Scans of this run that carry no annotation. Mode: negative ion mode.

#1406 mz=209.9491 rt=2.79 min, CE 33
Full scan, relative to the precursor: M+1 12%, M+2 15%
<pre>
- 61.988,1.00
- 209.950,0.79
- 202.079,0.61
- 203.087,0.26
- 84.991,0.09
- 165.948,0.05
</pre>

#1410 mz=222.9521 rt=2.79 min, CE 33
<pre>
- 61.988,1.00
- 202.079,0.56
- 59.014,0.34
- 222.952,0.33
- 203.086,0.28
- 141.017,0.16
- 192.956,0.05
- 74.991,0.04
</pre>

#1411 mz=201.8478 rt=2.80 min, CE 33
<pre>
- 61.988,1.00
- 59.013,0.56
- 142.929,0.45
- 201.846,0.33
- 157.952,0.18
- 157.916,0.18
- 116.928,0.08
- 60.017,0.07
</pre>

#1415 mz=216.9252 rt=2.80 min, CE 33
<pre>
- 59.014,1.00
- 174.992,0.29
- 202.079,0.07
- 61.988,0.05
</pre>

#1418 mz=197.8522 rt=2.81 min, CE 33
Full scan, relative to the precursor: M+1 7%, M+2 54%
<pre>
- 61.988,1.00
- 197.852,0.37
</pre>

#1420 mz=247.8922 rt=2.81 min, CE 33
<pre>
- 61.988,1.00
- 247.893,0.62
- 202.079,0.48
- 203.086,0.24
- 201.899,0.22
</pre>

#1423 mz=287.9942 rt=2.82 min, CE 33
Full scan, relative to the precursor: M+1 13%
<pre>
- 59.014,1.00
- 287.994,0.34
- 202.079,0.33
- 203.086,0.15
- 227.973,0.09
- 203.973,0.07
</pre>

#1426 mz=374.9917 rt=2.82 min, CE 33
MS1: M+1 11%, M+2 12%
<pre>
- 217.003,1.00
- 202.079,0.79
- 59.014,0.68
- 374.991,0.48
- 203.087,0.37
- 174.992,0.18
- 61.989,0.07
- 216.976,0.05
- 201.072,0.04
</pre>

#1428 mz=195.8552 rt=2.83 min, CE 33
<pre>
- 61.988,1.00
- 195.855,0.27
</pre>

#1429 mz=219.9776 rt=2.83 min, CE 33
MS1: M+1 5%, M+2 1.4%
<pre>
- 61.988,1.00
- 219.978,0.24
- 202.079,0.14
- 59.014,0.07
- 173.882,0.06
- 203.087,0.06
- 160.942,0.04
</pre>

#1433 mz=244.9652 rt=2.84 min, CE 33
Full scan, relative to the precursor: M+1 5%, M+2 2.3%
<pre>
- 59.014,1.00
- 198.904,0.45
- 244.965,0.33
- 61.988,0.22
- 106.918,0.19
- 202.079,0.18
- 152.911,0.14
- 203.087,0.07
- 200.975,0.06
</pre>

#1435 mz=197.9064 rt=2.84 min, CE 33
<pre>
- 61.988,1.00
</pre>

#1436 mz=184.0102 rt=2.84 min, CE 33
<pre>
- 184.010,1.00
- 59.014,0.17
- 61.988,0.06
- 140.021,0.06
- 66.983,0.05
- 83.956,0.04
</pre>

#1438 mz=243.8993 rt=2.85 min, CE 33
<pre>
- 61.988,1.00
- 243.898,0.64
- 197.905,0.23
- 202.079,0.05
- 59.013,0.05
</pre>

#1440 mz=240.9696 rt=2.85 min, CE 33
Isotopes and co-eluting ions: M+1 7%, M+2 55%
<pre>
- 59.014,1.00
- 240.970,0.38
- 61.988,0.08
- 202.079,0.08
- 196.980,0.07
- 203.086,0.04
</pre>

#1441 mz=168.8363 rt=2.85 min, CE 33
<pre>
- 168.836,1.00
- 97.066,0.01
- 125.098,0.01
- 94.911,0.01
</pre>

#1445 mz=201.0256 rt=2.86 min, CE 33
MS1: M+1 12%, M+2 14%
<pre>
- 59.014,1.00
- 201.025,0.59
- 61.988,0.10
- 157.036,0.06
</pre>

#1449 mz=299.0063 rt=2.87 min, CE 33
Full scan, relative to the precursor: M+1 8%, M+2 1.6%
<pre>
- 217.003,1.00
- 59.014,0.41
- 202.079,0.25
- 174.992,0.14
- 203.086,0.13
</pre>

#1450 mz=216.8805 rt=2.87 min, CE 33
<pre>
- 59.014,1.00
- 174.992,0.29
- 202.079,0.06
- 61.988,0.05
</pre>

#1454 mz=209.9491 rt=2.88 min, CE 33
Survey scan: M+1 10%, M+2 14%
<pre>
- 61.988,1.00
- 209.950,0.94
- 202.079,0.32
- 203.086,0.16
- 84.991,0.08
- 165.948,0.07
</pre>

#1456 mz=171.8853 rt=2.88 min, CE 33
<pre>
- 125.892,1.00
- 61.988,0.75
- 144.045,0.59
- 171.889,0.43
- 136.863,0.17
- 134.865,0.11
</pre>

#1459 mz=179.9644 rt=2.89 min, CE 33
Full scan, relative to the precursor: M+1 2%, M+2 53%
<pre>
- 61.988,1.00
- 92.014,0.25
- 150.068,0.24
- 140.992,0.22
</pre>

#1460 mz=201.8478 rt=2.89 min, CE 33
<pre>
- 61.988,1.00
- 59.014,0.52
- 142.930,0.44
- 201.848,0.30
- 157.953,0.16
- 157.917,0.15
- 116.928,0.07
- 60.017,0.05
</pre>

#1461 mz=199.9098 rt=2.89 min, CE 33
<pre>
- 61.988,1.00
- 199.910,0.08
- 155.920,0.06
</pre>

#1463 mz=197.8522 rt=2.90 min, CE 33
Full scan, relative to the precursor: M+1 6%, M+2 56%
<pre>
- 61.988,1.00
- 197.852,0.33
</pre>

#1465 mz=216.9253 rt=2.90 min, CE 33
<pre>
- 59.014,1.00
- 174.992,0.29
- 202.079,0.07
- 61.988,0.04
</pre>

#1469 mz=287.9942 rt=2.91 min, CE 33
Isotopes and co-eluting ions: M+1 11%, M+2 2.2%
<pre>
- 59.014,1.00
- 202.079,0.34
- 287.995,0.28
- 203.087,0.15
- 227.973,0.09
- 203.973,0.07
</pre>

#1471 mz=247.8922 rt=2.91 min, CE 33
<pre>
- 61.988,1.00
- 247.893,0.52
- 202.079,0.46
- 203.087,0.21
- 201.900,0.20
- 63.993,0.04
</pre>

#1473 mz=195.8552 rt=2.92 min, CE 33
<pre>
- 61.988,1.00
- 195.855,0.30
</pre>

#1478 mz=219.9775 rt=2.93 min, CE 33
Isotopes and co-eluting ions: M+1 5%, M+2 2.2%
<pre>
- 61.988,1.00
- 219.978,0.23
- 202.079,0.11
- 59.014,0.06
- 203.086,0.05
- 173.883,0.05
- 160.942,0.04
</pre>

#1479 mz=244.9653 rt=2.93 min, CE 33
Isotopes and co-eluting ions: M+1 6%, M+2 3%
<pre>
- 59.014,1.00
- 198.904,0.52
- 244.965,0.31
- 61.988,0.26
- 202.079,0.20
- 106.919,0.19
- 152.912,0.15
- 203.087,0.09
- 200.976,0.06
</pre>

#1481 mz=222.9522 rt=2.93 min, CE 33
<pre>
- 61.988,1.00
- 202.079,0.31
- 222.952,0.30
- 59.014,0.30
- 203.086,0.16
- 141.017,0.12
- 180.941,0.06
- 192.956,0.04
</pre>

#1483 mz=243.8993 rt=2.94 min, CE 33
<pre>
- 61.988,1.00
- 243.899,0.74
- 197.906,0.24
- 202.079,0.05
- 59.014,0.05
</pre>

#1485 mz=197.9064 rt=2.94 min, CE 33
<pre>
- 61.988,1.00
</pre>

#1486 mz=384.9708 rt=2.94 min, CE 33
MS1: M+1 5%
<pre>
- 202.079,1.00
- 203.087,0.47
- 168.990,0.23
- 61.988,0.11
- 59.014,0.09
- 219.978,0.05
- 201.025,0.05
</pre>

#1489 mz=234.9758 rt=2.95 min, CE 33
<pre>
- 59.014,1.00
- 234.976,0.29
- 175.962,0.06
- 202.079,0.06
- 131.973,0.05
- 190.986,0.04
</pre>

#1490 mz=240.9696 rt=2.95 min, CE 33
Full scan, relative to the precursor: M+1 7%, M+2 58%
<pre>
- 59.014,1.00
- 240.969,0.29
- 61.988,0.09
- 202.079,0.07
- 196.980,0.06
</pre>

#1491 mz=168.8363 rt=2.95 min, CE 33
<pre>
- 168.836,1.00
- 126.903,0.01
- 124.921,0.01
- 137.898,0.01
</pre>

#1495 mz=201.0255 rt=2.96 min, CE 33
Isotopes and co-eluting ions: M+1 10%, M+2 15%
<pre>
- 59.014,1.00
- 201.026,0.59
- 61.988,0.11
- 157.036,0.05
</pre>

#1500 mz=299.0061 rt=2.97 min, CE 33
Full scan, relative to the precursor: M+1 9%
<pre>
- 217.003,1.00
- 59.014,0.43
- 202.079,0.29
- 174.992,0.15
- 203.086,0.13
</pre>

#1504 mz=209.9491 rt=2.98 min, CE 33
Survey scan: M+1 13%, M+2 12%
<pre>
- 209.949,1.00
- 61.988,0.88
- 202.079,0.37
- 203.086,0.18
- 84.991,0.09
- 165.947,0.04
</pre>

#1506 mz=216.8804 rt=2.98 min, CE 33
<pre>
- 59.014,1.00
- 174.992,0.30
- 202.079,0.08
- 61.988,0.05
</pre>

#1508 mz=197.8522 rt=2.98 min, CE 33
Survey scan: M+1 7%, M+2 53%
<pre>
- 61.988,1.00
- 197.852,0.31
</pre>

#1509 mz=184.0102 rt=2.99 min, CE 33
<pre>
- 184.010,1.00
- 59.014,0.08
- 140.021,0.05
- 79.947,0.04
</pre>

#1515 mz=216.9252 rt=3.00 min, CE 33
<pre>
- 59.014,1.00
- 174.993,0.29
- 202.079,0.07
- 61.988,0.05
</pre>

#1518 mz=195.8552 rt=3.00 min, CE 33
<pre>
- 61.988,1.00
- 195.855,0.23
</pre>

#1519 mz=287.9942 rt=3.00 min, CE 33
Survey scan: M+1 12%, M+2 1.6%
<pre>
- 59.014,1.00
- 287.994,0.29
- 202.079,0.27
- 203.087,0.14
- 227.972,0.07
- 203.973,0.06
</pre>

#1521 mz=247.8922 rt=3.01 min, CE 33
<pre>
- 61.988,1.00
- 247.893,0.66
- 202.079,0.46
- 203.086,0.24
- 201.900,0.19
- 63.993,0.06
- 91.055,0.05
</pre>

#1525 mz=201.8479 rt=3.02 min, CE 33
<pre>
- 61.988,1.00
- 59.014,0.70
- 142.930,0.41
- 201.848,0.35
- 157.917,0.16
- 157.953,0.14
- 116.929,0.10
- 60.017,0.08
</pre>

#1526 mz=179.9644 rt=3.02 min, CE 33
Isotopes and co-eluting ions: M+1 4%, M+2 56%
<pre>
- 61.988,1.00
- 55.913,0.29
- 151.981,0.28
</pre>

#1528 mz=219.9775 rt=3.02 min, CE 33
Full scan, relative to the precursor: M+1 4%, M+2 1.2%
<pre>
- 61.988,1.00
- 219.978,0.23
- 202.079,0.12
- 59.014,0.07
- 203.086,0.05
- 173.882,0.05
- 116.953,0.04
</pre>

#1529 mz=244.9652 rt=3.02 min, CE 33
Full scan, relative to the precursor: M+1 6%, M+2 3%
<pre>
- 59.014,1.00
- 198.904,0.38
- 244.965,0.29
- 61.988,0.20
- 202.079,0.20
- 106.918,0.15
- 152.911,0.10
- 203.087,0.10
- 200.976,0.05
- 91.055,0.04
</pre>

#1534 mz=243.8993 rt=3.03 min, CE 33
<pre>
- 61.988,1.00
- 243.899,0.70
- 197.906,0.26
- 202.079,0.07
- 59.014,0.04
</pre>

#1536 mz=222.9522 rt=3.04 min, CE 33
<pre>
- 61.988,1.00
- 202.079,0.35
- 222.952,0.32
- 59.014,0.28
- 203.086,0.15
- 141.017,0.12
</pre>

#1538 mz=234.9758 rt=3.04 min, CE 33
<pre>
- 59.014,1.00
- 234.976,0.35
- 202.079,0.06
- 175.962,0.06
- 190.986,0.05
- 131.973,0.05
</pre>

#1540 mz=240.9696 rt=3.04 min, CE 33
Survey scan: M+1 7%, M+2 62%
<pre>
- 59.014,1.00
- 240.970,0.31
- 61.988,0.09
- 202.079,0.07
- 196.980,0.06
</pre>

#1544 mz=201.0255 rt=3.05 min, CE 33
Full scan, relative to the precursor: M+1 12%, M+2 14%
<pre>
- 59.014,1.00
- 201.025,0.58
- 61.988,0.10
- 157.036,0.06
- 141.932,0.04
</pre>

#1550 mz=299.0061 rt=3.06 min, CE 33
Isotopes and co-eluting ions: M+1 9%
<pre>
- 217.003,1.00
- 59.014,0.46
- 202.079,0.23
- 174.993,0.17
- 203.086,0.12
</pre>

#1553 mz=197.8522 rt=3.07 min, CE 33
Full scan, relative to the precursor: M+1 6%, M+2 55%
<pre>
- 61.988,1.00
- 197.852,0.39
</pre>

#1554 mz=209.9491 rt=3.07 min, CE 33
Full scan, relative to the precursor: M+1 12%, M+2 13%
<pre>
- 61.988,1.00
- 209.949,0.85
- 202.079,0.23
- 203.086,0.10
- 84.991,0.05
</pre>

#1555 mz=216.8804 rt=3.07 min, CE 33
<pre>
- 59.014,1.00
- 174.992,0.29
- 202.079,0.07
- 61.988,0.05
</pre>

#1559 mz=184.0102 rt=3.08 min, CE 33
<pre>
- 184.010,1.00
- 59.014,0.08
- 61.988,0.06
- 58.071,0.05
- 104.934,0.04
</pre>

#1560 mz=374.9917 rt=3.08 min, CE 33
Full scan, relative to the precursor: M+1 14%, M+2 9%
<pre>
- 217.003,1.00
- 374.991,0.64
- 59.014,0.60
- 202.079,0.56
- 203.086,0.36
- 174.992,0.20
- 61.988,0.10
</pre>

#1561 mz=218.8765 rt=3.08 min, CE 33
<pre>
- 59.014,1.00
- 61.988,0.58
- 174.969,0.41
- 159.945,0.37
- 218.877,0.31
- 202.079,0.31
- 172.884,0.28
- 115.955,0.27
- 174.933,0.15
- 203.087,0.13
</pre>

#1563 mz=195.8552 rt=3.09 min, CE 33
<pre>
- 61.988,1.00
- 195.855,0.30
</pre>

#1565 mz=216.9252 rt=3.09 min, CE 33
<pre>
- 59.014,1.00
- 174.992,0.29
- 202.079,0.08
- 61.988,0.06
- 203.086,0.04
</pre>

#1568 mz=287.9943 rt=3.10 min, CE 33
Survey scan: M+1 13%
<pre>
- 59.014,1.00
- 202.079,0.32
- 287.994,0.31
- 203.087,0.15
- 227.972,0.07
- 203.973,0.07
</pre>

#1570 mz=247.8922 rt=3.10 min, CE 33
<pre>
- 61.988,1.00
- 247.892,0.59
- 202.079,0.35
- 201.900,0.23
- 203.086,0.22
- 63.992,0.04
</pre>

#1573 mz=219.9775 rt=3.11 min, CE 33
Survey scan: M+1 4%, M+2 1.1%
<pre>
- 61.988,1.00
- 219.978,0.26
- 202.079,0.09
- 59.014,0.05
- 173.883,0.05
- 203.086,0.04
</pre>

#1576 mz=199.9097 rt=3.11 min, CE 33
<pre>
- 61.988,1.00
- 199.909,0.10
- 155.920,0.07
</pre>

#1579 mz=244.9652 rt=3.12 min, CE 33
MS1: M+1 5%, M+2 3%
<pre>
- 59.014,1.00
- 198.904,0.38
- 244.965,0.30
- 61.988,0.29
- 202.079,0.20
- 106.919,0.17
- 152.911,0.12
- 203.086,0.10
- 200.976,0.06
</pre>

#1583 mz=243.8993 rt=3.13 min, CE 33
<pre>
- 61.988,1.00
- 243.899,0.70
- 197.906,0.23
- 202.079,0.06
</pre>

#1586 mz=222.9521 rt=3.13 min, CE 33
<pre>
- 61.988,1.00
- 222.952,0.34
- 59.014,0.29
- 202.079,0.23
- 141.017,0.13
- 203.087,0.12
- 180.942,0.05
- 192.956,0.04
</pre>

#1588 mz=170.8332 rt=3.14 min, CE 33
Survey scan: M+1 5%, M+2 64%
<pre>
- 170.833,1.00
- 143.061,0.02
- 144.046,0.02
- 141.046,0.01
- 61.989,0.01
</pre>

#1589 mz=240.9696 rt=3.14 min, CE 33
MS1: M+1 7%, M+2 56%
<pre>
- 59.014,1.00
- 240.970,0.40
- 61.988,0.11
- 196.980,0.08
- 202.079,0.08
</pre>

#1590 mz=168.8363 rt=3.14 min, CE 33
<pre>
- 168.836,1.00
- 126.904,0.01
- 124.921,0.01
</pre>

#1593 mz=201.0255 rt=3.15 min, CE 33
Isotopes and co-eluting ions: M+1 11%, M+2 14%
<pre>
- 59.014,1.00
- 201.025,0.59
- 61.988,0.10
</pre>

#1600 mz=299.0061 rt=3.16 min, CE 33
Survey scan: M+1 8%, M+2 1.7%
<pre>
- 217.003,1.00
- 59.014,0.44
- 202.079,0.22
- 174.992,0.13
- 203.086,0.11
</pre>

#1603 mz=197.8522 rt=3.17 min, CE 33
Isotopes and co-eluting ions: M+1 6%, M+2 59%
<pre>
- 61.988,1.00
- 197.852,0.34
</pre>

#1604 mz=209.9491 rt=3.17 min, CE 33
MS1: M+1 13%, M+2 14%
<pre>
- 61.988,1.00
- 209.949,0.91
- 202.079,0.14
- 203.087,0.07
</pre>

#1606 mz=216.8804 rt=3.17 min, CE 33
<pre>
- 59.014,1.00
- 174.992,0.33
- 202.079,0.08
- 61.988,0.06
</pre>

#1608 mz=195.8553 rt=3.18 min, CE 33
<pre>
- 61.988,1.00
- 195.855,0.30
</pre>

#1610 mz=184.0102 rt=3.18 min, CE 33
<pre>
- 184.010,1.00
- 140.020,0.08
- 61.989,0.07
- 59.014,0.06
- 141.999,0.05
</pre>

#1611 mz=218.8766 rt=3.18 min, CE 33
<pre>
- 59.014,1.00
- 61.988,0.65
- 218.877,0.35
- 174.968,0.33
- 159.945,0.32
- 172.884,0.29
- 115.955,0.26
- 202.079,0.25
- 174.933,0.14
- 203.087,0.12
</pre>

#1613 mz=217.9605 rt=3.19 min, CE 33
<pre>
- 59.014,1.00
- 171.885,0.69
- 217.962,0.44
- 60.017,0.40
- 202.079,0.35
- 61.988,0.34
- 125.893,0.29
- 114.957,0.28
- 158.947,0.26
- 175.996,0.24
</pre>

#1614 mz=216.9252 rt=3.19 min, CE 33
<pre>
- 59.014,1.00
- 174.993,0.31
- 202.079,0.07
- 61.988,0.07
</pre>

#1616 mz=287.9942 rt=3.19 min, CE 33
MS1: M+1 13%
<pre>
- 59.014,1.00
- 202.079,0.37
- 287.994,0.29
- 203.087,0.14
- 227.972,0.10
- 203.973,0.07
</pre>

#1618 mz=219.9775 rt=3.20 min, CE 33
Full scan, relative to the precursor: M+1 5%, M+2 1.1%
<pre>
- 61.988,1.00
- 219.978,0.24
- 202.079,0.09
- 59.014,0.06
- 173.882,0.05
- 203.086,0.04
</pre>

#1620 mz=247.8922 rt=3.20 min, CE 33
<pre>
- 61.988,1.00
- 247.893,0.65
- 202.079,0.48
- 203.086,0.23
- 201.899,0.22
- 63.992,0.04
</pre>

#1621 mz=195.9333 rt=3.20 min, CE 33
<pre>
- 61.988,1.00
- 195.933,0.07
</pre>

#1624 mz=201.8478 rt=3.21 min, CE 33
<pre>
- 61.988,1.00
- 59.014,0.44
- 201.848,0.29
- 142.930,0.16
- 143.991,0.09
- 157.917,0.07
- 157.953,0.06
- 116.928,0.06
</pre>

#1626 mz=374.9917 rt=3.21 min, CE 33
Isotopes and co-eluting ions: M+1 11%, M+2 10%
<pre>
- 217.003,1.00
- 374.992,0.65
- 59.014,0.60
- 202.079,0.56
- 203.086,0.33
- 174.992,0.21
- 61.988,0.09
- 216.976,0.05
</pre>

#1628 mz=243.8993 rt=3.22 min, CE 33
<pre>
- 61.988,1.00
- 243.899,0.75
- 197.906,0.25
- 202.079,0.07
</pre>

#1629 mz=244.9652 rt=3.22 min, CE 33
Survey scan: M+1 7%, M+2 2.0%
<pre>
- 59.014,1.00
- 198.904,0.60
- 61.988,0.35
- 244.965,0.32
- 106.918,0.22
- 202.079,0.21
- 152.911,0.18
- 203.086,0.11
- 200.975,0.05
</pre>

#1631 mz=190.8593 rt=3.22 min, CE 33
<pre>
- 144.866,1.00
- 190.860,0.27
- 61.988,0.09
- 124.007,0.05
- 131.972,0.04
</pre>

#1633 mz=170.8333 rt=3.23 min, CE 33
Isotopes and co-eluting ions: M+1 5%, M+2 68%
<pre>
- 170.833,1.00
- 143.062,0.02
- 61.988,0.01
- 144.046,0.01
- 141.046,0.01
</pre>

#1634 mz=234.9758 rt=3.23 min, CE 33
<pre>
- 59.014,1.00
- 234.976,0.33
- 175.962,0.07
- 190.986,0.06
- 202.079,0.05
- 131.973,0.05
</pre>

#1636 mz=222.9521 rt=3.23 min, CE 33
<pre>
- 61.988,1.00
- 222.952,0.37
- 59.014,0.24
- 202.079,0.24
- 141.017,0.14
- 203.086,0.13
- 180.943,0.06
</pre>

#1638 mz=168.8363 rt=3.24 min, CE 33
<pre>
- 168.836,1.00
- 126.904,0.01
- 97.066,0.01
</pre>

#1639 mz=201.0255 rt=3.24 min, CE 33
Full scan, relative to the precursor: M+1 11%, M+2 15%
<pre>
- 59.014,1.00
- 201.025,0.62
- 61.988,0.11
- 157.035,0.05
</pre>

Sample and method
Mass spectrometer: Thermo Orbitrap Exploris 120
Study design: Tests whether loss of TIGAR in intestinal epithelium changes glycolysis and pentose phosphate pathway metabolites in mouse colon. Colon tissue from floxed control and epithelium-specific TIGAR knockout mice was compared with and without DSS-induced colitis, 3 mice per group.
Run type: pooled QC
Run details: material: Colon; chromatography: HILIC; ACQUITY UPLC BEH Amide (150 x 2.1 mm, 1.7 μm)
Dataset: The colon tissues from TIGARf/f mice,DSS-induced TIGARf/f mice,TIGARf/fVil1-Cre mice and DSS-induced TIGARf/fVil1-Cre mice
